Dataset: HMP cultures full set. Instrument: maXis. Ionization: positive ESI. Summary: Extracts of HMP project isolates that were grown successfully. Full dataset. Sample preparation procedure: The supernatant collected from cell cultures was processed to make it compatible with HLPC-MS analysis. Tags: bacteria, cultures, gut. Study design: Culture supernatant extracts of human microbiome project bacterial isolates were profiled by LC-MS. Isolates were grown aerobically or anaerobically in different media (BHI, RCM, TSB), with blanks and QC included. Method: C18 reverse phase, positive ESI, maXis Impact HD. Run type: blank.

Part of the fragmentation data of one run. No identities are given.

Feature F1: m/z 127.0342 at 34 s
81.0651[5]
84.9543[8]
86.9592[3]
98.1010[3]
99.0837[4]
101.0295[7]
102.9648[4]
104.0340[2]
108.0372[5]
109.0212[24]
120.9768[2]
124.0453[3]
127.0347[100]

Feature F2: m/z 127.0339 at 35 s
81.0242[2]
82.0569[3]
84.9533[23]
85.0235[3]
85.9575[3]
92.0049[2]
97.0180[5]
98.0578[3]
99.0344[3]
100.9817[3]
102.9614[3]
104.9950[2]
109.0224[32]
120.9741[4]
124.0229[5]
127.0339[100]

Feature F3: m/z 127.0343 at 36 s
81.0254[8]
84.9540[20]
85.9558[5]
92.0238[3]
97.0220[3]
98.0512[3]
100.0670[2]
102.9635[9]
108.0432[9]
109.0228[24]
110.0285[2]
112.0098[3]
120.9743[5]
127.0347[100]

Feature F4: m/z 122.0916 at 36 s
79.0331[10]
79.0471[7]
88.0177[12]
98.9847[7]
105.0634[100]
107.0110[9]
117.9512[6]

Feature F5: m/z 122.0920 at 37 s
77.0309[5]
88.0193[8]
95.0436[6]
96.9862[6]
97.0239[10]
103.0565[8]
105.0633[100]
106.0674[14]
109.0258[8]
115.0888[3]
122.0935[17]

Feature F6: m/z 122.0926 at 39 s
79.0403[4]
88.0180[40]
99.0381[5]
103.9508[9]
105.0642[100]
106.0691[10]
117.9520[7]

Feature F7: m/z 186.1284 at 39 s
75.0186[25]
85.0536[11]
89.9320[11]
91.0467[11]
92.0449[8]
93.0386[9]
97.0592[11]
98.0604[10]
100.9992[9]
102.9665[12]
104.0063[12]
117.0840[13]
123.0283[12]
127.0355[20]
128.0911[10]
129.0882[13]
139.0753[27]
140.1019[33]
145.1028[15]
145.9594[13]
149.0078[13]
150.8998[11]
155.0168[13]
155.1136[12]
157.1318[11]
161.9605[9]
162.0031[18]
163.1117[100]
164.1143[19]
165.1159[26]
168.1023[13]
169.1534[8]
176.9701[11]
179.0053[9]
181.0054[13]
181.1206[57]

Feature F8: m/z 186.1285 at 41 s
79.0146[23]
84.9551[10]
87.0286[8]
93.0383[8]
97.0116[9]
97.0286[8]
99.0471[8]
100.9425[9]
115.9545[10]
121.0586[10]
123.9410[13]
126.0491[8]
127.0877[11]
132.9680[13]
134.0509[11]
145.0518[9]
145.1036[17]
146.0584[8]
146.0977[8]
149.9865[8]
152.0634[9]
161.9643[11]
163.1121[26]
164.1112[12]
165.0346[8]
166.1003[11]
167.1046[21]
168.9879[11]
173.9700[9]
174.1046[11]
176.9237[8]
180.0771[10]
181.1214[100]
181.9472[15]
182.1243[18]
182.9700[8]

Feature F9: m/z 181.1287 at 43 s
85.0667[9]
90.9425[12]
94.0573[7]
95.9700[5]
106.9371[7]
110.0657[7]
111.0378[9]
113.9589[12]
115.9750[6]
125.9585[12]
130.9596[8]
131.9693[20]
137.0494[3]
137.0914[10]
146.0416[8]
149.9807[9]
153.1361[100]
154.0614[8]
154.1255[7]
157.9698[14]
158.0766[9]
158.9736[27]
159.0214[12]
159.9685[21]
162.0904[15]
163.0484[6]
164.9855[6]
167.0022[6]
177.9781[16]
181.1311[64]

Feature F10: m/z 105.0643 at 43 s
75.0163[10]
81.0262[7]
90.0087[5]
102.0119[5]
103.0432[7]
105.0638[100]

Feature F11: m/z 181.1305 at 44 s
89.9326[4]
90.9368[5]
95.0028[5]
96.0411[5]
106.9362[4]
109.0692[4]
112.0732[4]
114.0482[4]
122.9977[4]
125.0172[5]
131.9680[14]
134.9875[13]
135.0863[4]
136.0746[5]
137.0749[7]
138.0627[5]
138.0854[8]
138.1140[6]
141.9479[5]
143.0220[5]
148.9766[5]
149.9831[6]
152.0671[4]
153.0013[5]
153.1346[40]
153.1741[7]
154.1336[4]
154.9399[5]
155.1195[4]
158.9714[8]
159.9671[38]
161.0238[9]
166.0587[8]
169.0480[5]
177.9796[7]
181.1310[100]

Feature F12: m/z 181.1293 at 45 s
81.0583[5]
85.0718[7]
87.0707[9]
90.9385[7]
97.0278[7]
108.9514[7]
109.0951[9]
120.0720[6]
125.9543[7]
128.9473[8]
130.9733[12]
131.9706[10]
134.9897[7]
137.1095[6]
138.0415[6]
152.1051[4]
153.1363[89]
154.1363[6]
154.9847[6]
155.1394[6]
157.0678[9]
157.9655[11]
157.9959[10]
158.0774[3]
158.9746[5]
159.9633[10]
162.0858[11]
163.1483[6]
164.0886[8]
167.0267[11]
175.9816[11]
177.0065[6]
178.0273[9]
181.1299[100]

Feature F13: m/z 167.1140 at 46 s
84.9534[34]
86.0585[13]
95.0424[6]
105.0133[13]
107.0431[12]
120.0760[7]
120.9753[10]
124.0720[8]
127.0509[8]
132.0390[16]
138.9897[9]
139.0831[15]
139.1206[33]
140.1234[28]
143.0139[9]
143.9932[18]
150.9555[12]
153.0789[12]
162.0013[19]
167.1137[100]

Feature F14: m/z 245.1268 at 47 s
93.0626[11]
97.0223[9]
113.1274[11]
120.0791[39]
121.9723[15]
124.0793[15]
124.1161[14]
154.0686[31]
161.0243[12]
172.1107[14]
176.0481[13]
182.1085[16]
185.1282[10]
186.1578[12]
191.0011[15]
209.1489[13]
211.1692[6]
215.0205[13]
216.0002[10]
217.1292[9]
219.1646[11]
233.1082[12]
245.1243[100]

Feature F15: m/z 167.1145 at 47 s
84.0723[15]
84.9525[62]
97.0562[10]
99.0352[6]
102.9655[40]
113.0651[10]
125.9817[6]
127.0671[5]
128.9453[8]
137.1040[6]
139.1207[66]
140.1245[21]
143.9987[6]
149.0935[11]
155.0087[13]
161.0751[12]
161.9931[8]
167.1154[100]

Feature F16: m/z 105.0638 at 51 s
90.0139[10]
101.0127[8]
103.0462[15]
105.0642[100]

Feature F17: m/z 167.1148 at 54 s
83.0077[13]
84.9516[37]
102.9655[24]
103.0464[7]
106.0206[6]
107.9225[7]
113.1040[11]
120.9826[22]
125.9405[12]
125.9799[9]
130.9923[13]
138.9878[8]
139.0661[8]
139.1184[100]
140.1263[14]
143.9912[17]
144.9539[7]
148.0769[11]
149.0537[12]
162.0049[33]
163.0023[7]
164.0701[13]
164.9897[9]
167.1185[82]

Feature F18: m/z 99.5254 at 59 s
87.0008[35]
87.0804[4]
87.1111[8]
88.0170[53]
88.9917[10]
90.9384[18]
96.0032[100]
96.1188[12]
97.0223[63]
98.0020[11]

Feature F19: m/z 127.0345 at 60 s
80.9862[2]
81.0258[14]
82.0314[4]
82.0567[3]
84.9514[11]
85.0216[2]
93.0167[3]
99.0484[4]
102.9661[3]
109.0228[50]
109.0955[4]
114.0485[3]
115.0471[4]
127.0343[100]

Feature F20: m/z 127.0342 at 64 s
81.0256[7]
84.0367[2]
84.9529[11]
88.0319[2]
91.0050[3]
98.9667[2]
99.0132[3]
108.0385[6]
109.0221[26]
110.0237[2]
127.0343[100]

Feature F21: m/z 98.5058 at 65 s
86.9963[26]
88.0136[25]
95.9326[10]
96.0027[100]
97.0026[13]

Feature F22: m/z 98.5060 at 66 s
86.9966[13]
88.0163[38]
95.9732[10]
96.0038[100]

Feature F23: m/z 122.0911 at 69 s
81.0661[7]
88.0168[4]
95.0429[5]
97.0210[15]
97.0766[4]
105.0287[4]
105.0642[100]
106.0651[24]
109.0216[7]
119.0180[11]

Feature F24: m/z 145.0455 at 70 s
79.0138[15]
83.0410[10]
84.9514[8]
88.0664[12]
94.0579[6]
99.0060[13]
99.0397[73]
102.9656[7]
105.0105[14]
109.0220[15]
114.9275[14]
116.0004[10]
118.0600[10]
119.0109[14]
127.0331[49]
127.0735[8]
128.0343[10]
132.0444[24]
143.0600[10]
145.0458[100]

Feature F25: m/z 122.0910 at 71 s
79.0124[22]
79.0418[7]
84.9542[6]
88.0133[22]
97.0232[26]
98.0233[10]
103.0504[10]
105.0619[100]
116.9972[7]
122.0906[49]

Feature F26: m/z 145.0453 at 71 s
84.9448[5]
85.0551[8]
99.0390[68]
99.0751[8]
100.0694[8]
102.9615[7]
109.0207[15]
118.0539[12]
121.9612[4]
122.0103[19]
123.0178[7]
127.0331[45]
128.0150[9]
132.9634[10]
138.0046[7]
138.9874[7]
145.0478[100]

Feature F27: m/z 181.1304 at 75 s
80.0410[7]
81.0246[8]
82.0183[6]
85.0703[6]
88.9453[7]
90.9358[9]
111.0393[8]
112.0619[9]
113.9571[12]
120.0764[15]
123.0936[8]
123.1112[9]
123.9544[6]
125.0743[8]
126.9668[6]
127.1183[6]
130.9597[7]
131.9716[11]
133.0743[6]
134.9345[6]
139.0609[6]
141.9485[6]
142.0602[6]
150.9620[10]
152.0680[6]
153.1344[66]
154.1452[10]
157.0253[6]
157.9660[20]
159.9661[28]
160.0907[10]
161.0822[6]
163.0364[7]
166.0659[9]
167.0103[10]
181.1279[100]

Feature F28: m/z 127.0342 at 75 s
81.0255[4]
82.0502[1]
84.0381[1]
84.0705[2]
84.9539[4]
86.0534[1]
88.0163[2]
90.9430[2]
93.0117[2]
98.0543[1]
102.9576[3]
109.0214[29]
110.0773[2]
114.0193[1]
120.9766[2]
127.0339[100]

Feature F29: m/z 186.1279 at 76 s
75.0179[29]
75.9387[15]
76.9976[13]
79.0140[33]
84.9520[30]
86.0865[21]
93.0306[19]
97.0227[13]
102.9685[17]
115.0516[12]
117.9705[13]
121.0221[12]
122.0095[11]
125.9796[13]
127.0352[18]
132.9518[11]
141.0572[15]
145.0994[17]
146.9592[34]
146.9956[12]
147.0892[16]
150.9557[11]
151.0697[18]
159.9658[22]
161.0230[16]
161.0699[13]
162.0043[17]
163.0546[14]
163.1135[100]
164.0051[15]
164.1094[28]
167.1058[24]
169.0605[12]
181.1223[85]
181.9509[36]
186.1302[28]

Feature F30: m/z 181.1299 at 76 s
84.9496[4]
85.0700[7]
88.0970[10]
94.0235[8]
97.0308[13]
99.9431[12]
103.0482[8]
104.9421[7]
106.9335[7]
107.0812[8]
111.0853[11]
113.9576[8]
120.0768[9]
121.0591[10]
123.0898[12]
125.0628[8]
125.9604[11]
129.9525[5]
130.9624[8]
131.9859[14]
132.9573[6]
146.9763[11]
151.9666[12]
153.1161[12]
153.1353[68]
154.1410[8]
155.1447[7]
158.0690[14]
159.9664[32]
160.0480[8]
162.0878[9]
170.0762[8]
175.9671[4]
179.0295[8]
181.1317[100]
